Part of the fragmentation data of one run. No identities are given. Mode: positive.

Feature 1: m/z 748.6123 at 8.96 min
432.3510 28
461.2920 2
730.6083 3
748.6096 100

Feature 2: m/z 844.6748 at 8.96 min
116.9680 5
184.0726 8
195.0364 100
650.6588 8
786.6055 20
844.6775 100

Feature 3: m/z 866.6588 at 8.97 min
217.0195 12
672.6269 100
781.5653 10
808.5989 5

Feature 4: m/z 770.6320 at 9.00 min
161.1320 4
184.0722 3
473.3622 10
497.3623 2
499.3791 9
525.3935 12
527.4078 4
547.4716 56
770.6266 100

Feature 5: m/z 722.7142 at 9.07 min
59.0632 11
59.0725 4
353.2532 3
369.3466 2
423.3446 2
463.4033 1
575.4979 7
607.5663 1
646.6487 10
686.6274 5
722.7120 100

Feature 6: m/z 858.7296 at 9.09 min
116.9692 3
184.0734 13
195.0361 29
858.7275 100

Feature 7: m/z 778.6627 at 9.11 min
164.9837 4
193.0149 10
221.0488 29
237.0463 7
461.2868 8
473.3318 37
489.3183 6
549.4868 6
577.5178 6
725.6118 13
731.5831 4
743.6226 100
760.6598 8
761.6326 15
778.6588 92

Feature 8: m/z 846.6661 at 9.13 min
161.1324 5
184.0715 4
195.0363 11
339.2896 2
473.3221 2
499.3799 5
525.4036 7
527.4129 7
623.5035 11
625.5151 5
661.6041 6
786.6369 4
786.6779 3
787.5372 1
788.6064 2
828.7301 3
829.6270 2
846.6605 100

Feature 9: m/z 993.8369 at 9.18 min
184.0733 13
195.0400 4
711.5901 3
713.6057 2
799.6221 1
799.6800 3
933.6642 1
933.7321 3
990.5986 3
993.8350 100

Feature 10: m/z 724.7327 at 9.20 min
59.0638 34
59.0740 10
60.0867 6
119.0960 7
149.1371 3
361.2822 15
369.3474 25
453.4089 3
479.4046 3
521.4676 7
552.3287 11
664.4500 25
689.6132 7
707.6449 21
724.7230 100

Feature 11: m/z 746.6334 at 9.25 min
161.1322 4
184.0746 5
473.3635 30
501.3946 15
523.4699 69
687.5859 3
728.6149 5
746.6308 100

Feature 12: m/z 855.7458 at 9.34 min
261.2238 2
525.3945 4
550.4272 2
573.4886 3
573.5137 2
575.5245 2
577.5206 6
577.5377 3
597.4800 9
599.5045 12
648.5345 3
795.4059 1
803.5915 4
803.6200 21
803.6539 3
837.7476 3
838.6571 3
855.7407 100

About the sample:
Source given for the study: Homo sapiens/Rattus norvegicus
Method: QTOF positive mode
Dataset: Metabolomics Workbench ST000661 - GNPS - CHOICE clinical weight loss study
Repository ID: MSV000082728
